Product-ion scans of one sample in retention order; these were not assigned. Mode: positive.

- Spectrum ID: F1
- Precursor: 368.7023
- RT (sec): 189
Product m/z	norm. int.
237.1011	1.00
322.1539	1.00
280.1434	0.69
226.0308	0.48
236.0952	0.40
269.0727	0.39
243.0585	0.32
304.1439	0.27
238.1052	0.26
173.1265	0.23
END

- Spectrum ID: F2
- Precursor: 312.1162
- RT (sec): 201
Product m/z	norm. int.
221.1064	1.00
264.1500	0.74
312.1164	0.28
195.0904	0.22
222.1101	0.15
265.1526	0.13
247.1234	0.09
310.1527	0.07
198.0358	0.06
130.0645	0.06
END

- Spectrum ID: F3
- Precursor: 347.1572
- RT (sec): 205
Product m/z	norm. int.
347.1577	1.00
204.0625	0.62
148.0712	0.14
305.1613	0.13
303.1436	0.10
89.0587	0.09
261.1310	0.09
99.0465	0.09
133.0862	0.07
129.0518	0.07
END

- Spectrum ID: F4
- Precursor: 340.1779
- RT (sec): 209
Product m/z	norm. int.
164.0704	1.00
136.0748	0.96
130.0637	0.59
126.0906	0.56
323.1190	0.56
165.0450	0.47
198.1102	0.41
182.0798	0.37
315.6580	0.37
180.0631	0.36
END

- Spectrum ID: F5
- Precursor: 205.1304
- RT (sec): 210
Product m/z	norm. int.
178.0648	1.00
196.0738	0.50
113.1061	0.47
198.0360	0.47
177.0569	0.29
179.0622	0.24
151.0530	0.22
169.0656	0.16
203.0636	0.14
154.0645	0.12
END

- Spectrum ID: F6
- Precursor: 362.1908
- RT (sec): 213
Product m/z	norm. int.
362.1927	1.00
180.0982	0.49
89.0585	0.42
110.0720	0.41
191.0827	0.37
146.0952	0.36
END

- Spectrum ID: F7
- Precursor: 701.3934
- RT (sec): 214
Product m/z	norm. int.
701.3931	1.00
421.1708	0.28
247.1053	0.21
264.1337	0.17
404.1474	0.12
292.1279	0.12
403.1607	0.12
197.1303	0.09
86.0959	0.09
274.1189	0.08
END

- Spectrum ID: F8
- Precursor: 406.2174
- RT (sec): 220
Product m/z	norm. int.
406.2166	1.00
168.1001	0.16
404.2073	0.12
233.0689	0.10
180.1043	0.10
126.0908	0.08
220.1326	0.08
89.0578	0.08
133.0852	0.08
120.0816	0.07
END

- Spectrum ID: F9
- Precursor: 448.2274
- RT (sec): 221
Product m/z	norm. int.
448.2266	1.00
120.0792	0.04
133.0842	0.04
445.2172	0.03
180.0469	0.03
89.0586	0.03
349.1840	0.03
437.2329	0.03
181.0512	0.03
435.2166	0.03
END

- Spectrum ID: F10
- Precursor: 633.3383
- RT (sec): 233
Product m/z	norm. int.
633.3376	1.00
630.3304	0.09
133.0848	0.06
630.8311	0.05
631.3307	0.04
89.0586	0.04
481.2618	0.03
393.2101	0.02
437.2349	0.02
305.1561	0.02
END

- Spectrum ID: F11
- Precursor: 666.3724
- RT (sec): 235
Product m/z	norm. int.
343.1624	1.00
344.1659	0.24
133.0847	0.15
89.0589	0.12
393.2084	0.08
349.1826	0.07
437.2379	0.07
481.2605	0.06
305.1561	0.06
177.1114	0.06
END

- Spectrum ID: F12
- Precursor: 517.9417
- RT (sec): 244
Product m/z	norm. int.
517.9408	1.00
180.1007	0.35
437.2332	0.25
515.9339	0.25
516.2681	0.23
481.2597	0.22
393.2095	0.15
133.0858	0.12
89.0603	0.10
305.1564	0.09
END

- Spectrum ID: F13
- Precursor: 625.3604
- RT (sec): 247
Product m/z	norm. int.
622.0288	1.00
468.2492	0.47
593.3329	0.41
623.0306	0.29
344.1729	0.19
469.2531	0.16
594.3356	0.16
540.0045	0.13
301.1541	0.08
343.1658	0.07
END

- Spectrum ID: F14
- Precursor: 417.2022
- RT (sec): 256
Product m/z	norm. int.
292.1176	1.00
232.0963	0.42
293.1212	0.19
274.1072	0.11
218.0799	0.11
126.0899	0.10
233.1011	0.08
220.0955	0.08
264.1232	0.07
83.0832	0.06
END

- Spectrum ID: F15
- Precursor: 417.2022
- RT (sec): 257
Product m/z	norm. int.
292.1165	1.00
232.0963	0.48
126.0913	0.20
293.1201	0.18
180.1004	0.13
233.0998	0.11
295.1387	0.09
274.1080	0.09
176.1072	0.07
168.0995	0.07
END

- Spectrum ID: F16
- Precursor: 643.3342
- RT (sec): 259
Product m/z	norm. int.
500.2369	1.00
303.1698	0.61
518.2496	0.53
347.1591	0.43
501.2439	0.43
365.1722	0.38
502.2520	0.24
357.1440	0.22
482.2345	0.21
484.2429	0.20
END

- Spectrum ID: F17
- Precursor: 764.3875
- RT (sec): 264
Product m/z	norm. int.
764.3866	1.00
639.3025	0.19
762.3734	0.08
640.3019	0.07
617.3291	0.05
347.1247	0.05
180.1027	0.04
439.1915	0.04
343.1630	0.04
514.2215	0.04
END

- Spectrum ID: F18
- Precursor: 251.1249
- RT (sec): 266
Product m/z	norm. int.
182.0487	1.00
134.0459	0.36
165.0221	0.18
183.0496	0.17
184.0466	0.06
167.0237	0.05
194.0489	0.04
135.0464	0.03
195.0519	0.02
108.0422	0.02
END

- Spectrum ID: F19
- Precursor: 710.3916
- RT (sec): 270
Product m/z	norm. int.
710.3912	1.00
585.3079	0.36
708.3755	0.16
586.3096	0.14
460.2241	0.12
293.1259	0.11
587.3103	0.04
459.2160	0.04
595.3491	0.04
292.1168	0.04
END

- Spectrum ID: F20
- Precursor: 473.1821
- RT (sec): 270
Product m/z	norm. int.
232.0598	1.00
268.1430	0.93
197.1063	0.84
155.0589	0.34
269.1471	0.24
204.0663	0.21
233.0617	0.14
198.1082	0.12
427.1736	0.12
445.1848	0.07
END

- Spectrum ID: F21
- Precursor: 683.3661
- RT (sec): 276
Product m/z	norm. int.
266.1020	1.00
303.1699	0.42
194.1174	0.38
204.1018	0.23
319.2028	0.18
391.1849	0.17
267.1044	0.17
268.1173	0.12
220.0961	0.12
293.1860	0.09
END

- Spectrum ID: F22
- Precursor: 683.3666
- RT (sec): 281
Product m/z	norm. int.
266.1018	1.00
194.1164	0.42
319.2014	0.21
353.2303	0.20
391.1866	0.20
303.1705	0.19
267.1040	0.15
204.1013	0.13
220.0969	0.10
320.2060	0.06
END

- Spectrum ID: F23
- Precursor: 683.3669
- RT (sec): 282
Product m/z	norm. int.
266.1014	1.00
194.1163	0.33
319.2010	0.28
303.1711	0.26
391.1880	0.13
220.0950	0.13
353.2288	0.13
204.0993	0.10
268.1148	0.10
267.1048	0.09
END

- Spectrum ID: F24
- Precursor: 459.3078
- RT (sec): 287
Product m/z	norm. int.
459.3084	1.00
339.1320	0.21
321.1230	0.12
233.1216	0.05
135.1147	0.05
130.0620	0.04
427.3609	0.04
428.3582	0.04
83.0848	0.04
273.1247	0.04
END

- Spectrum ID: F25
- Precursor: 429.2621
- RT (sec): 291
Product m/z	norm. int.
429.2613	1.00
427.2475	0.20
180.1004	0.05
173.1306	0.03
97.1025	0.03
161.1334	0.03
331.1351	0.02
121.0996	0.02
END

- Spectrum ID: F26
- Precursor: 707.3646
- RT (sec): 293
Product m/z	norm. int.
707.3652	1.00
582.2820	0.35
457.1971	0.15
583.2869	0.14
290.1012	0.12
595.3495	0.12
439.1872	0.11
564.2729	0.11
397.1755	0.06
470.2650	0.06
END

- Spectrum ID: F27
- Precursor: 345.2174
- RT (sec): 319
Product m/z	norm. int.
285.1962	1.00
284.2006	0.42
146.0593	0.39
345.2174	0.27
147.0556	0.23
184.0760	0.21
219.0752	0.20
286.2003	0.19
206.0678	0.18
161.0701	0.12
END

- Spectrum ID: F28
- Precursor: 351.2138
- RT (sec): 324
Product m/z	norm. int.
351.2131	1.00
335.1910	0.11
337.2158	0.05
187.1145	0.05
END

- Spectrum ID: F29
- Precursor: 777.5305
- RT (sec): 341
Product m/z	norm. int.
371.2576	1.00
325.2525	0.41
372.2615	0.27
353.2478	0.17
389.2682	0.13
387.2142	0.11
326.2564	0.10
373.2661	0.06
354.2503	0.05
335.2358	0.04
END

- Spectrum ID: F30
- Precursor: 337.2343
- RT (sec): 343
Product m/z	norm. int.
337.2355	1.00
335.2192	0.13
135.1157	0.03
END

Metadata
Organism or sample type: Homo sapiens
MS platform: maXis
Preparation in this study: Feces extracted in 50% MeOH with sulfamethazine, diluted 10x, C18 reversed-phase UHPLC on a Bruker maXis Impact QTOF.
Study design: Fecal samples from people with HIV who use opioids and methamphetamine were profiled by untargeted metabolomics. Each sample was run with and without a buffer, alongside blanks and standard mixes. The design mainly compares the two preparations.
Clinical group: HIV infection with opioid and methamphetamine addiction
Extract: 50% methanol
Treatment: no buffer
Method: C18 RP-UHPLC, Bruker maXis Impact
Material: feces
Data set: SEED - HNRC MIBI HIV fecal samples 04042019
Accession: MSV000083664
